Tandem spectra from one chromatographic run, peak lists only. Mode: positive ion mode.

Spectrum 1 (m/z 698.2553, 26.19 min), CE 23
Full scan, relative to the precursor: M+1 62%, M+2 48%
136.029; 29 | 178.885; 28 | 221.085; 42 | 225.042; 36 | 239.095; 55 | 295.103; 90 | 369.121; 100

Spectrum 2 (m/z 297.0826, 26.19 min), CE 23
56.763; 79 | 57.510; 100 | 57.756; 76 | 73.824; 81 | 86.190; 85 | 87.838; 93 | 102.294; 96 | 112.688; 93 | 221.218; 73

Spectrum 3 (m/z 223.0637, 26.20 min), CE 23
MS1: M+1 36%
55.040; 18 | 64.887; 16 | 74.064; 14 | 106.045; 17 | 151.114; 16 | 208.996; 16 | 223.064; 100

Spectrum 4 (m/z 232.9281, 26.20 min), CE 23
205.982; 100

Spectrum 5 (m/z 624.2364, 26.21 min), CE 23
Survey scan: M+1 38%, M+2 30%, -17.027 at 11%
110.134; 36 | 179.063; 45 | 221.084; 44 | 239.095; 41 | 254.172; 38 | 295.103; 100 | 543.357; 36

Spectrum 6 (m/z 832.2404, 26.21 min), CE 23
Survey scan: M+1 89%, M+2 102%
89.079; 8 | 97.907; 8 | 134.113; 7 | 142.035; 8 | 155.961; 7 | 221.085; 11 | 251.300; 7 | 281.052; 14 | 299.062; 19 | 355.070; 100
415.035; 9 | 429.087; 14 | 503.109; 17 | 695.437; 8 | 700.619; 8 | 778.093; 8

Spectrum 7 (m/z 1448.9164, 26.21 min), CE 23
202.066; 100 | 697.740; 66 | 1026.121; 69 | 1339.105; 75

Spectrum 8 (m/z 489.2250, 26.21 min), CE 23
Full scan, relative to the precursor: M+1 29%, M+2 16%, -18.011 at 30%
82.075; 8 | 315.739; 7 | 411.937; 8 | 489.225; 100

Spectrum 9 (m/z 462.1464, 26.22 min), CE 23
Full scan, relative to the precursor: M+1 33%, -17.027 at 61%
94.045; 71 | 122.023; 73 | 134.859; 85 | 138.086; 77 | 188.810; 75 | 233.791; 83 | 269.027; 100 | 352.755; 77 | 369.186; 76

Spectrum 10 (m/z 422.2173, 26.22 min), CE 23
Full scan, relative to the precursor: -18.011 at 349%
55.198; 92 | 59.394; 74 | 75.807; 93 | 96.857; 100 | 115.448; 98 | 161.094; 73

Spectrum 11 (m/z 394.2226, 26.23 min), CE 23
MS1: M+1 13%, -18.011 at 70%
60.724; 84 | 61.510; 92 | 68.019; 94 | 131.470; 100 | 270.099; 89

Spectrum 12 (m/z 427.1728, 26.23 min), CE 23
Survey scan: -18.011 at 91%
50.968; 21 | 123.104; 23 | 212.935; 18 | 320.660; 19 | 427.174; 100

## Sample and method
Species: Homo sapiens
MS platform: Thermo Orbitrap Exploris 240
Strain: HFF-hTERT fibroblasts
Time: 72 hours post infection
Treatment: HCMV infection (TB40/E-GFP)
Material: cultured fibroblast cells
Run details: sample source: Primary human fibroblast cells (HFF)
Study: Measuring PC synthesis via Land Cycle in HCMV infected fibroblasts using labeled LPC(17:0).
